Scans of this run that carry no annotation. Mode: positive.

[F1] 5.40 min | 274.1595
131.977 -- 22,
145.102 -- 17,
147.086 -- 13,
147.120 -- 14,
149.132 -- 15,
151.142 -- 13,
159.120 -- 24,
169.049 -- 19,
183.086 -- 14,
189.087 -- 17,
192.113 -- 17,
196.116 -- 17,
197.026 -- 14,
201.049 -- 17,
206.118 -- 31,
209.122 -- 13,
215.144 -- 14,
224.123 -- 16,
225.891 -- 22,
232.116 -- 15,
233.131 -- 80,
234.819 -- 19,
236.139 -- 13,
242.131 -- 31,
244.963 -- 15,
251.111 -- 14,
254.148 -- 14,
255.168 -- 22,
259.169 -- 14,
260.146 -- 23,
263.151 -- 100,
264.134 -- 13,
266.831 -- 13,
271.169 -- 16,
272.151 -- 34,
274.161 -- 19

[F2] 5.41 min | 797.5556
135.117 -- 3,
145.103 -- 3,
147.120 -- 3,
159.116 -- 3,
160.126 -- 2,
184.129 -- 3,
204.137 -- 2,
207.141 -- 4,
211.150 -- 6,
212.152 -- 2,
225.169 -- 6,
237.165 -- 3,
252.192 -- 4,
253.197 -- 4,
254.199 -- 3,
271.178 -- 2,
307.243 -- 3,
311.206 -- 7,
317.233 -- 3,
335.246 -- 4,
337.253 -- 4,
353.250 -- 60,
354.254 -- 12,
355.264 -- 29,
356.269 -- 4,
369.242 -- 2,
371.261 -- 100,
372.264 -- 26,
373.279 -- 20,
374.287 -- 3,
389.273 -- 45,
390.275 -- 8,
391.286 -- 13,
392.282 -- 4,
429.240 -- 2,
795.531 -- 3

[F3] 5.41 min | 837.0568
147.118 -- 2,
159.121 -- 2,
337.253 -- 3,
353.249 -- 3,
355.266 -- 21,
356.269 -- 4,
371.257 -- 3,
372.264 -- 2,
373.276 -- 12,
374.284 -- 2,
389.271 -- 8,
390.273 -- 3,
391.289 -- 7,
392.292 -- 2,
407.285 -- 3,
425.291 -- 2,
426.325 -- 10,
427.327 -- 2,
429.263 -- 14,
430.249 -- 2,
431.280 -- 100,
432.283 -- 27,
433.283 -- 3,
447.244 -- 8,
448.248 -- 3,
449.291 -- 4,
465.254 -- 3,
472.302 -- 1,
605.407 -- 3,
623.912 -- 2,
631.913 -- 2,
632.414 -- 46,
632.916 -- 32,
633.418 -- 16,
633.915 -- 5,
837.061 -- 7

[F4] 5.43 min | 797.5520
128.061 -- 3,
147.116 -- 5,
197.141 -- 4,
209.134 -- 3,
245.153 -- 6,
271.174 -- 3,
275.194 -- 3,
311.200 -- 4,
315.201 -- 3,
335.243 -- 5,
337.254 -- 6,
343.265 -- 4,
353.248 -- 36,
354.253 -- 10,
355.267 -- 22,
356.269 -- 11,
357.247 -- 3,
369.243 -- 3,
371.183 -- 4,
371.260 -- 100,
372.266 -- 23,
373.276 -- 18,
374.286 -- 6,
387.251 -- 4,
388.263 -- 7,
389.272 -- 35,
390.271 -- 13,
391.210 -- 5,
391.240 -- 3,
391.290 -- 16,
393.224 -- 6,
395.251 -- 3,
407.281 -- 5,
425.918 -- 3,
442.221 -- 4,
797.548 -- 5

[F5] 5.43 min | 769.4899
81.067 -- 3,
95.086 -- 2,
96.092 -- 1,
97.102 -- 1,
109.102 -- 2,
123.117 -- 2,
124.121 -- 1,
131.084 -- 1,
133.102 -- 2,
137.133 -- 5,
145.100 -- 1,
151.148 -- 1,
159.118 -- 2,
173.137 -- 3,
188.148 -- 1,
191.148 -- 1,
195.135 -- 2,
203.183 -- 1,
209.155 -- 2,
213.170 -- 1,
223.153 -- 1,
279.235 -- 100,
280.236 -- 19,
281.238 -- 3,
301.214 -- 2,
337.254 -- 1,
355.262 -- 18,
356.269 -- 5,
373.278 -- 14,
374.279 -- 5,
391.288 -- 12,
392.291 -- 2,
407.284 -- 1,
565.786 -- 1,
632.419 -- 2,
632.926 -- 2

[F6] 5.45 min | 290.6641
107.087 -- 11,
116.050 -- 16,
117.067 -- 15,
119.089 -- 15,
137.059 -- 13,
139.074 -- 11,
143.974 -- 14,
147.090 -- 11,
148.001 -- 9,
149.096 -- 10,
165.067 -- 13,
166.089 -- 34,
167.027 -- 15,
169.036 -- 14,
170.071 -- 17,
177.127 -- 17,
186.136 -- 10,
203.136 -- 16,
213.105 -- 10,
214.006 -- 12,
221.094 -- 13,
224.098 -- 23,
224.125 -- 17,
228.107 -- 13,
231.057 -- 13,
231.086 -- 9,
249.083 -- 10,
260.138 -- 10,
269.145 -- 17,
272.149 -- 12,
274.177 -- 9,
275.165 -- 9,
277.983 -- 14,
279.158 -- 100,
282.146 -- 17,
288.962 -- 10

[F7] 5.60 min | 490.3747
85.028 -- 15,
86.033 -- 3,
95.084 -- 1,
107.085 -- 2,
181.119 -- 1,
185.133 -- 2,
190.074 -- 1,
193.122 -- 2,
197.140 -- 3,
236.132 -- 2,
237.221 -- 2,
243.143 -- 2,
309.095 -- 2,
329.269 -- 2,
335.176 -- 2,
335.206 -- 3,
339.256 -- 6,
353.208 -- 2,
427.244 -- 2,
445.235 -- 2,
453.325 -- 2,
453.937 -- 2,
455.357 -- 2,
463.237 -- 3,
465.263 -- 2,
469.259 -- 2,
469.286 -- 2,
470.296 -- 2,
473.286 -- 2,
473.340 -- 2,
474.319 -- 2,
487.264 -- 2,
487.347 -- 3,
488.318 -- 5,
488.368 -- 3,
490.377 -- 100

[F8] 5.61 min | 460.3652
85.028 -- 12,
95.085 -- 4,
118.085 -- 3,
136.123 -- 3,
138.131 -- 3,
148.126 -- 3,
161.103 -- 3,
162.111 -- 5,
197.139 -- 4,
198.064 -- 3,
217.151 -- 5,
235.177 -- 3,
263.229 -- 4,
298.195 -- 3,
317.148 -- 3,
317.174 -- 3,
319.113 -- 3,
327.171 -- 3,
335.191 -- 7,
353.197 -- 5,
361.239 -- 3,
365.273 -- 4,
377.220 -- 3,
379.244 -- 3,
397.261 -- 3,
417.177 -- 3,
421.271 -- 3,
440.304 -- 3,
440.338 -- 4,
445.230 -- 3,
457.270 -- 3,
457.928 -- 3,
458.198 -- 4,
458.265 -- 3,
458.357 -- 6,
460.365 -- 100

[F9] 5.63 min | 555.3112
85.029 -- 7,
107.085 -- 6,
119.093 -- 8,
129.077 -- 5,
130.051 -- 16,
142.029 -- 6,
166.090 -- 6,
175.115 -- 5,
203.185 -- 7,
205.181 -- 5,
207.140 -- 5,
231.181 -- 5,
239.185 -- 5,
245.099 -- 5,
255.121 -- 5,
355.270 -- 17,
357.282 -- 15,
358.290 -- 8,
371.220 -- 5,
373.273 -- 11,
375.292 -- 7,
389.281 -- 5,
412.222 -- 5,
429.239 -- 5,
449.293 -- 8,
502.333 -- 6,
505.323 -- 5,
520.346 -- 5,
534.335 -- 7,
552.236 -- 8,
552.314 -- 15,
552.354 -- 6,
552.430 -- 11,
553.241 -- 11,
553.345 -- 5,
555.309 -- 100

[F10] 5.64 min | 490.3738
80.948 -- 5,
83.085 -- 5,
85.029 -- 18,
128.065 -- 4,
135.114 -- 4,
147.118 -- 4,
213.168 -- 5,
223.171 -- 4,
295.238 -- 4,
335.196 -- 6,
339.249 -- 4,
353.195 -- 6,
357.277 -- 5,
358.178 -- 4,
364.655 -- 4,
391.320 -- 4,
409.235 -- 11,
417.254 -- 4,
427.215 -- 4,
427.250 -- 6,
428.223 -- 7,
429.259 -- 4,
430.274 -- 4,
431.274 -- 6,
436.266 -- 4,
463.247 -- 5,
465.256 -- 12,
471.314 -- 6,
472.337 -- 7,
473.322 -- 7,
487.254 -- 9,
487.299 -- 6,
487.333 -- 4,
487.363 -- 7,
488.328 -- 6,
490.376 -- 100

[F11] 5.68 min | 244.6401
81.070 -- 6,
85.066 -- 3,
107.088 -- 5,
117.072 -- 3,
121.101 -- 4,
145.099 -- 8,
147.050 -- 5,
151.082 -- 4,
161.139 -- 4,
170.084 -- 11,
177.043 -- 3,
178.085 -- 8,
183.089 -- 5,
185.131 -- 5,
188.099 -- 4,
190.095 -- 9,
197.109 -- 7,
203.105 -- 6,
206.121 -- 5,
211.118 -- 5,
215.120 -- 9,
223.119 -- 3,
224.091 -- 4,
224.126 -- 28,
233.134 -- 68,
234.131 -- 11,
237.068 -- 4,
240.167 -- 3,
242.137 -- 100

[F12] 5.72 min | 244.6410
93.069 -- 3,
112.034 -- 4,
144.096 -- 3,
145.017 -- 3,
145.035 -- 3,
145.084 -- 4,
145.101 -- 5,
147.118 -- 3,
168.081 -- 3,
169.071 -- 3,
173.077 -- 3,
191.099 -- 6,
197.108 -- 7,
198.223 -- 3,
199.065 -- 3,
199.163 -- 4,
200.120 -- 6,
203.097 -- 5,
212.159 -- 3,
213.059 -- 3,
215.124 -- 14,
216.135 -- 4,
219.172 -- 4,
224.126 -- 48,
226.125 -- 3,
227.184 -- 4,
233.133 -- 62,
233.919 -- 4,
234.134 -- 4,
235.066 -- 3,
241.129 -- 4,
242.081 -- 4,
242.138 -- 100

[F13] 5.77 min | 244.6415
81.068 -- 5,
105.070 -- 9,
133.038 -- 5,
133.101 -- 6,
144.977 -- 4,
163.074 -- 7,
170.076 -- 4,
175.069 -- 5,
185.049 -- 5,
187.089 -- 5,
198.065 -- 5,
201.164 -- 5,
205.090 -- 7,
206.123 -- 7,
207.072 -- 5,
207.118 -- 7,
214.119 -- 6,
214.193 -- 6,
214.212 -- 6,
215.125 -- 18,
222.095 -- 5,
224.128 -- 73,
225.083 -- 6,
227.171 -- 5,
233.135 -- 85,
235.835 -- 5,
241.127 -- 6,
242.109 -- 12,
242.139 -- 100,
242.287 -- 9

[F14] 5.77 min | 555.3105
85.028 -- 5,
93.070 -- 4,
95.086 -- 4,
120.082 -- 12,
122.024 -- 3,
130.087 -- 6,
131.053 -- 3,
144.100 -- 5,
147.119 -- 4,
148.116 -- 3,
166.090 -- 9,
187.117 -- 3,
249.089 -- 3,
254.206 -- 4,
277.179 -- 3,
333.201 -- 5,
339.272 -- 3,
357.286 -- 6,
394.301 -- 3,
396.313 -- 3,
449.263 -- 3,
454.308 -- 4,
455.312 -- 15,
456.272 -- 4,
456.321 -- 5,
520.348 -- 9,
521.349 -- 3,
523.191 -- 3,
540.365 -- 3,
552.263 -- 3,
552.320 -- 8,
552.375 -- 4,
553.234 -- 3,
553.333 -- 3,
553.371 -- 4,
555.312 -- 100

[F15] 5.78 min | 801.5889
145.102 -- 4,
147.118 -- 2,
159.114 -- 2,
161.136 -- 3,
173.131 -- 1,
185.133 -- 2,
199.151 -- 2,
209.134 -- 2,
213.166 -- 2,
225.162 -- 2,
227.183 -- 4,
241.196 -- 1,
245.152 -- 3,
247.173 -- 2,
254.203 -- 2,
259.170 -- 3,
261.194 -- 2,
273.184 -- 3,
337.254 -- 6,
353.250 -- 2,
355.173 -- 2,
355.265 -- 100,
356.269 -- 24,
357.277 -- 7,
371.257 -- 3,
373.275 -- 74,
374.281 -- 19,
375.285 -- 4,
389.271 -- 2,
390.280 -- 2,
391.285 -- 11,
392.285 -- 2,
407.279 -- 2,
409.299 -- 2,
465.256 -- 1,
801.588 -- 4

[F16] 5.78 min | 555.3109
103.075 -- 4,
116.068 -- 3,
119.089 -- 3,
120.079 -- 4,
121.100 -- 3,
130.089 -- 5,
131.072 -- 11,
133.104 -- 5,
151.039 -- 3,
166.088 -- 29,
167.105 -- 3,
189.162 -- 4,
209.134 -- 3,
227.182 -- 4,
233.166 -- 3,
239.193 -- 4,
253.147 -- 3,
333.216 -- 6,
337.258 -- 4,
355.267 -- 5,
357.277 -- 4,
378.262 -- 3,
392.288 -- 3,
394.296 -- 4,
454.307 -- 5,
455.313 -- 27,
456.320 -- 13,
473.322 -- 3,
520.350 -- 14,
521.353 -- 4,
534.299 -- 3,
538.356 -- 10,
539.355 -- 5,
552.334 -- 7,
553.354 -- 5,
555.315 -- 100

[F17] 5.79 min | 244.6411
93.070 -- 10,
107.087 -- 24,
109.104 -- 18,
116.977 -- 9,
119.090 -- 8,
157.073 -- 13,
170.079 -- 28,
171.012 -- 12,
178.095 -- 10,
187.143 -- 9,
197.053 -- 11,
198.117 -- 9,
206.115 -- 32,
211.111 -- 17,
212.068 -- 9,
213.034 -- 14,
215.117 -- 10,
216.128 -- 11,
217.118 -- 10,
219.139 -- 8,
224.128 -- 59,
226.152 -- 10,
231.791 -- 10,
232.953 -- 13,
233.135 -- 66,
234.118 -- 14,
235.104 -- 17,
239.061 -- 8,
239.179 -- 8,
241.127 -- 8,
242.138 -- 100,
243.135 -- 12

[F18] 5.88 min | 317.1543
97.102 -- 5,
121.100 -- 5,
124.076 -- 24,
133.097 -- 4,
137.050 -- 4,
138.086 -- 4,
159.122 -- 4,
166.091 -- 7,
170.050 -- 5,
172.097 -- 4,
178.060 -- 4,
180.105 -- 100,
181.107 -- 6,
196.067 -- 8,
204.032 -- 15,
214.073 -- 4,
222.043 -- 14,
224.062 -- 6,
231.139 -- 5,
240.056 -- 7,
241.142 -- 4,
242.069 -- 10,
271.144 -- 4,
271.214 -- 4,
278.181 -- 5,
298.275 -- 4,
300.183 -- 4,
303.172 -- 49,
304.119 -- 4,
304.185 -- 6,
304.238 -- 5,
305.186 -- 5,
311.278 -- 4,
315.160 -- 4,
315.230 -- 4,
317.151 -- 11

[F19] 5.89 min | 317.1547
81.067 -- 4,
99.043 -- 3,
113.093 -- 3,
121.082 -- 3,
124.078 -- 8,
136.053 -- 3,
138.099 -- 3,
139.060 -- 3,
160.043 -- 3,
173.131 -- 4,
176.043 -- 4,
178.057 -- 8,
180.105 -- 100,
196.067 -- 4,
203.181 -- 3,
204.122 -- 3,
206.053 -- 6,
222.050 -- 4,
224.057 -- 7,
240.057 -- 14,
240.089 -- 3,
242.072 -- 4,
251.112 -- 3,
258.064 -- 8,
258.143 -- 3,
259.056 -- 3,
271.226 -- 3,
297.221 -- 3,
299.209 -- 3,
300.293 -- 3,
301.209 -- 3,
303.170 -- 61,
304.177 -- 7,
306.682 -- 4,
315.160 -- 3,
317.153 -- 5

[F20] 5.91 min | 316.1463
93.068 -- 12,
95.084 -- 12,
124.077 -- 25,
125.099 -- 11,
137.061 -- 11,
139.083 -- 15,
139.111 -- 11,
149.099 -- 16,
155.064 -- 11,
166.084 -- 40,
176.052 -- 13,
179.043 -- 11,
180.104 -- 100,
181.107 -- 15,
194.029 -- 11,
204.034 -- 21,
210.048 -- 14,
222.044 -- 16,
222.061 -- 15,
223.053 -- 11,
226.131 -- 13,
240.055 -- 47,
241.063 -- 18,
258.071 -- 12,
263.077 -- 11,
263.246 -- 18,
264.118 -- 13,
270.112 -- 13,
272.145 -- 13,
288.147 -- 16,
297.196 -- 12,
301.212 -- 15,
303.173 -- 53,
304.174 -- 26,
306.166 -- 14,
316.147 -- 46

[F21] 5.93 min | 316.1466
83.084 -- 5,
119.083 -- 4,
120.081 -- 5,
121.089 -- 3,
122.062 -- 4,
124.074 -- 7,
134.976 -- 3,
165.131 -- 4,
167.024 -- 4,
180.103 -- 100,
181.106 -- 5,
194.064 -- 7,
197.067 -- 3,
218.058 -- 4,
222.043 -- 7,
224.066 -- 9,
232.084 -- 3,
240.058 -- 19,
242.089 -- 4,
245.231 -- 4,
258.063 -- 3,
258.175 -- 3,
270.147 -- 4,
277.145 -- 3,
281.255 -- 5,
285.146 -- 4,
303.170 -- 37,
304.178 -- 7,
305.091 -- 4,
314.269 -- 3,
316.143 -- 17

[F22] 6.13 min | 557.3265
121.099 -- 4,
129.965 -- 3,
130.087 -- 3,
132.105 -- 3,
157.052 -- 4,
159.117 -- 4,
164.115 -- 3,
166.096 -- 3,
191.180 -- 4,
199.102 -- 4,
220.954 -- 3,
228.151 -- 4,
235.162 -- 3,
263.135 -- 5,
279.235 -- 5,
282.276 -- 3,
295.132 -- 4,
312.199 -- 3,
329.246 -- 3,
335.223 -- 23,
336.229 -- 4,
381.274 -- 4,
394.322 -- 3,
413.231 -- 3,
413.260 -- 3,
419.763 -- 3,
475.327 -- 3,
494.287 -- 4,
495.310 -- 3,
504.304 -- 3,
521.270 -- 3,
521.329 -- 4,
543.279 -- 3,
554.325 -- 4,
555.313 -- 5,
557.324 -- 100

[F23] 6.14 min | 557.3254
79.055 -- 3,
81.069 -- 4,
85.028 -- 7,
85.102 -- 6,
130.091 -- 7,
131.084 -- 6,
133.107 -- 4,
137.104 -- 4,
144.102 -- 6,
164.041 -- 4,
179.147 -- 3,
205.198 -- 6,
215.113 -- 3,
222.878 -- 4,
305.262 -- 4,
311.198 -- 4,
335.162 -- 5,
335.225 -- 13,
336.219 -- 7,
380.286 -- 5,
426.256 -- 4,
432.289 -- 4,
447.252 -- 4,
447.291 -- 4,
454.151 -- 4,
483.236 -- 4,
495.270 -- 7,
503.319 -- 4,
519.273 -- 3,
521.403 -- 5,
539.350 -- 4,
554.325 -- 5,
554.383 -- 6,
555.312 -- 5,
555.358 -- 5,
557.328 -- 100

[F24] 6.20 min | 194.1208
135.047 -- 37,
136.075 -- 11,
137.124 -- 9,
148.085 -- 9,
150.061 -- 10,
170.986 -- 8,
177.079 -- 9,
194.118 -- 100

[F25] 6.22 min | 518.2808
124.036 -- 6,
133.103 -- 4,
135.117 -- 3,
161.056 -- 3,
163.148 -- 3,
252.273 -- 3,
351.257 -- 3,
353.250 -- 4,
355.261 -- 6,
395.229 -- 15,
396.233 -- 6,
413.236 -- 27,
414.246 -- 10,
431.249 -- 57,
432.259 -- 8,
449.260 -- 34,
450.261 -- 10,
451.261 -- 3,
467.268 -- 47,
468.274 -- 10,
469.273 -- 3,
474.239 -- 3,
477.275 -- 3,
490.278 -- 4,
495.266 -- 100,
496.264 -- 15,
497.269 -- 4,
499.284 -- 4,
500.333 -- 3,
513.273 -- 9,
515.308 -- 5,
515.357 -- 7,
516.242 -- 3,
516.283 -- 4,
516.331 -- 3,
516.391 -- 4

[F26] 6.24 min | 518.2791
120.088 -- 3,
123.047 -- 4,
124.040 -- 6,
173.096 -- 3,
175.143 -- 4,
177.049 -- 5,
271.217 -- 3,
321.116 -- 3,
323.118 -- 3,
351.246 -- 3,
355.264 -- 6,
389.239 -- 4,
395.229 -- 14,
396.230 -- 5,
409.240 -- 3,
411.221 -- 5,
413.237 -- 44,
414.244 -- 14,
431.250 -- 46,
432.250 -- 20,
449.260 -- 35,
450.272 -- 8,
454.288 -- 4,
467.270 -- 55,
468.274 -- 9,
469.257 -- 4,
477.255 -- 8,
495.264 -- 100,
496.267 -- 21,
501.345 -- 6,
503.299 -- 3,
513.280 -- 6,
515.271 -- 5,
515.358 -- 12,
516.313 -- 7,
516.357 -- 4

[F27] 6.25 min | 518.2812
124.041 -- 5,
132.104 -- 6,
145.103 -- 6,
147.120 -- 4,
267.106 -- 3,
291.097 -- 4,
309.214 -- 3,
389.275 -- 5,
395.228 -- 17,
396.238 -- 4,
397.209 -- 4,
411.234 -- 4,
413.235 -- 24,
414.248 -- 14,
431.247 -- 33,
432.257 -- 10,
436.249 -- 4,
449.258 -- 35,
450.264 -- 15,
465.251 -- 11,
467.269 -- 45,
468.272 -- 7,
477.250 -- 7,
482.177 -- 3,
490.289 -- 4,
493.248 -- 5,
495.265 -- 100,
496.264 -- 22,
500.342 -- 3,
513.274 -- 6,
515.291 -- 4,
515.326 -- 5,
515.367 -- 11,
516.318 -- 6,
516.361 -- 6,
518.277 -- 4

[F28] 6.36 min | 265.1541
95.085 -- 21,
113.958 -- 16,
133.101 -- 37,
148.124 -- 22,
150.033 -- 15,
163.151 -- 17,
188.112 -- 20,
194.992 -- 15,
196.979 -- 14,
203.054 -- 13,
204.117 -- 20,
205.065 -- 23,
215.120 -- 26,
219.144 -- 15,
225.049 -- 13,
226.114 -- 17,
226.214 -- 17,
228.160 -- 25,
229.166 -- 14,
232.113 -- 28,
233.134 -- 36,
234.023 -- 18,
235.119 -- 19,
241.953 -- 16,
242.140 -- 45,
243.100 -- 19,
244.124 -- 34,
244.183 -- 30,
245.141 -- 100,
246.125 -- 44,
247.074 -- 13,
252.123 -- 21,
254.145 -- 42,
255.126 -- 40

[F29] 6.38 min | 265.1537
93.070 -- 38,
95.089 -- 35,
109.079 -- 41,
137.137 -- 51,
141.058 -- 44,
148.025 -- 46,
152.045 -- 37,
173.138 -- 39,
177.066 -- 41,
186.077 -- 46,
188.133 -- 38,
190.083 -- 51,
195.014 -- 38,
203.080 -- 52,
205.102 -- 46,
211.232 -- 39,
223.107 -- 51,
231.136 -- 39,
233.136 -- 39,
234.120 -- 42,
234.730 -- 66,
235.038 -- 56,
236.134 -- 38,
237.145 -- 52,
243.109 -- 41,
244.124 -- 94,
245.138 -- 85,
247.134 -- 35,
249.056 -- 44,
252.133 -- 48,
254.148 -- 100,
262.147 -- 39,
263.138 -- 48

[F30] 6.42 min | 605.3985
143.084 -- 9,
195.137 -- 10,
197.135 -- 10,
215.185 -- 10,
221.155 -- 10,
255.152 -- 8,
303.183 -- 12,
310.267 -- 18,
337.257 -- 14,
355.272 -- 42,
356.265 -- 9,
383.308 -- 8,
392.258 -- 20,
392.747 -- 11,
395.333 -- 9,
400.242 -- 14,
401.255 -- 72,
401.753 -- 44,
402.255 -- 15,
410.260 -- 57,
411.223 -- 14,
418.764 -- 16,
419.264 -- 9,
427.211 -- 8,
429.232 -- 21,
430.229 -- 12,
445.235 -- 21,
446.232 -- 9,
447.245 -- 64,
448.246 -- 14,
465.247 -- 12,
475.313 -- 8,
602.361 -- 11,
603.372 -- 8,
603.418 -- 9,
605.403 -- 100

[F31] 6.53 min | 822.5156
119.087 -- 9,
135.081 -- 3,
221.155 -- 1,
281.143 -- 4,
355.268 -- 2,
373.278 -- 4,
400.664 -- 1,
407.238 -- 1,
411.224 -- 2,
412.301 -- 2,
413.266 -- 1,
415.213 -- 19,
415.335 -- 1,
416.213 -- 4,
429.249 -- 3,
431.185 -- 1,
431.281 -- 1,
432.239 -- 13,
433.245 -- 3,
437.195 -- 100,
438.201 -- 15,
447.248 -- 2,
465.255 -- 1,
819.510 -- 4,
820.428 -- 1,
820.518 -- 1

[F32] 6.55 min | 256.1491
85.102 -- 10,
119.083 -- 11,
123.077 -- 9,
123.160 -- 11,
131.083 -- 9,
133.103 -- 8,
138.066 -- 10,
145.103 -- 9,
153.024 -- 9,
157.071 -- 9,
162.081 -- 10,
170.084 -- 10,
171.115 -- 8,
175.032 -- 12,
177.088 -- 13,
178.055 -- 9,
185.074 -- 10,
191.112 -- 13,
196.974 -- 9,
199.068 -- 17,
201.126 -- 9,
203.112 -- 13,
206.120 -- 20,
207.121 -- 8,
215.120 -- 12,
221.152 -- 9,
224.098 -- 9,
224.128 -- 53,
226.127 -- 17,
232.130 -- 9,
233.129 -- 100,
239.157 -- 11,
242.137 -- 9,
244.138 -- 9,
245.139 -- 14,
246.138 -- 14

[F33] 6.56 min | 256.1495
112.993 -- 7,
135.115 -- 7,
139.011 -- 8,
140.055 -- 6,
143.057 -- 7,
150.126 -- 6,
176.083 -- 8,
177.086 -- 8,
183.087 -- 8,
185.085 -- 7,
185.135 -- 5,
187.105 -- 7,
196.100 -- 9,
203.101 -- 11,
207.115 -- 6,
212.099 -- 10,
215.124 -- 13,
216.086 -- 5,
217.158 -- 8,
224.127 -- 45,
226.088 -- 6,
230.160 -- 5,
231.088 -- 8,
233.132 -- 100,
235.164 -- 6,
236.122 -- 7,
238.148 -- 6,
241.051 -- 6,
241.132 -- 13,
242.133 -- 7,
245.109 -- 8,
245.141 -- 18,
247.170 -- 9

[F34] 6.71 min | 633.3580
85.028 -- 9,
107.085 -- 5,
119.089 -- 3,
122.026 -- 2,
130.088 -- 4,
143.086 -- 2,
144.102 -- 2,
145.106 -- 2,
159.120 -- 4,
163.149 -- 2,
164.043 -- 2,
175.150 -- 2,
183.070 -- 2,
189.169 -- 2,
193.102 -- 2,
195.082 -- 2,
199.028 -- 2,
211.156 -- 2,
225.205 -- 2,
274.115 -- 6,
285.195 -- 2,
304.138 -- 2,
316.018 -- 2,
318.302 -- 16,
319.309 -- 2,
329.173 -- 2,
353.211 -- 2,
411.254 -- 4,
437.279 -- 3,
456.324 -- 3,
459.214 -- 3,
504.287 -- 2,
582.329 -- 2,
630.381 -- 2,
631.367 -- 2,
633.358 -- 100

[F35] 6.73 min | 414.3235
81.071 -- 3,
107.086 -- 4,
109.103 -- 5,
119.086 -- 13,
133.104 -- 4,
135.080 -- 5,
135.120 -- 6,
144.105 -- 4,
145.052 -- 6,
145.103 -- 4,
147.119 -- 7,
159.117 -- 6,
161.134 -- 6,
163.154 -- 5,
175.152 -- 7,
193.195 -- 5,
211.207 -- 6,
215.182 -- 9,
219.178 -- 4,
247.173 -- 4,
275.199 -- 3,
287.200 -- 4,
337.256 -- 5,
339.272 -- 5,
355.247 -- 3,
357.281 -- 54,
358.286 -- 9,
359.284 -- 7,
375.291 -- 6,
376.291 -- 5,
385.276 -- 4,
395.296 -- 11,
396.297 -- 5,
399.324 -- 9,
412.273 -- 8,
414.325 -- 100

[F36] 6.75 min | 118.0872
117.074 -- 12,
117.672 -- 12,
118.088 -- 100

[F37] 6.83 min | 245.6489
91.055 -- 9,
93.070 -- 7,
95.086 -- 8,
109.101 -- 10,
129.070 -- 7,
144.062 -- 12,
173.090 -- 8,
183.087 -- 8,
184.093 -- 10,
185.135 -- 8,
186.088 -- 7,
187.030 -- 7,
187.148 -- 9,
188.094 -- 7,
188.121 -- 7,
193.028 -- 7,
225.123 -- 19,
228.235 -- 7,
233.134 -- 48,
234.139 -- 100,
236.127 -- 7,
236.794 -- 13,
237.139 -- 7,
243.141 -- 38

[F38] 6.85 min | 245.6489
79.053 -- 8,
83.086 -- 15,
91.058 -- 10,
110.102 -- 9,
119.091 -- 12,
124.088 -- 11,
137.058 -- 7,
148.086 -- 7,
161.074 -- 8,
171.084 -- 12,
178.093 -- 9,
189.096 -- 8,
191.093 -- 9,
191.107 -- 13,
199.059 -- 8,
202.227 -- 8,
203.049 -- 7,
205.116 -- 7,
206.110 -- 9,
211.150 -- 14,
221.091 -- 8,
225.140 -- 79,
229.026 -- 10,
233.129 -- 32,
234.140 -- 100,
235.089 -- 12,
235.139 -- 13,
236.251 -- 8,
237.093 -- 7,
237.144 -- 44,
243.142 -- 9

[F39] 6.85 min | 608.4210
135.119 -- 3,
147.120 -- 4,
161.134 -- 4,
163.152 -- 2,
175.149 -- 3,
185.135 -- 3,
195.139 -- 2,
201.167 -- 2,
215.181 -- 6,
247.172 -- 5,
249.188 -- 3,
275.202 -- 5,
357.280 -- 78,
358.285 -- 22,
359.293 -- 2,
395.232 -- 11,
412.281 -- 5,
412.771 -- 5,
413.238 -- 22,
414.241 -- 6,
429.226 -- 3,
431.247 -- 27,
432.252 -- 10,
433.248 -- 2,
447.242 -- 11,
448.250 -- 2,
449.260 -- 47,
450.263 -- 9,
465.256 -- 2,
467.267 -- 17,
468.273 -- 4,
590.408 -- 3,
599.424 -- 11,
599.917 -- 9,
605.360 -- 2,
608.423 -- 100

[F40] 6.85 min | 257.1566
77.049 -- 6,
83.086 -- 17,
93.070 -- 7,
95.086 -- 9,
107.086 -- 6,
109.106 -- 6,
119.088 -- 5,
140.838 -- 6,
142.067 -- 6,
145.084 -- 5,
168.081 -- 7,
171.036 -- 7,
175.152 -- 6,
177.094 -- 13,
177.163 -- 7,
180.095 -- 6,
182.101 -- 6,
191.101 -- 10,
207.124 -- 7,
216.129 -- 16,
225.134 -- 67,
226.090 -- 6,
228.145 -- 9,
234.138 -- 100,
235.141 -- 7,
237.045 -- 5,
237.145 -- 15,
239.097 -- 5,
243.146 -- 29,
246.149 -- 56,
251.099 -- 7,
255.098 -- 8

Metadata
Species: Mus musculus
Acquired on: maXis
Preparation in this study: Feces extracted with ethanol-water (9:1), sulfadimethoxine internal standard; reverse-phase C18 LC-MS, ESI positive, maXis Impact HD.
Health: NASH, HCC, CD8KO
Method: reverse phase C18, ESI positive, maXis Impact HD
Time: 11 months
Strain: C57Bl/6
Genotype: Cd8a knockout
Material: feces
Extract: ethanol-water (9:1)
Antibiotics: none
Treatment: high-fat diet
Project: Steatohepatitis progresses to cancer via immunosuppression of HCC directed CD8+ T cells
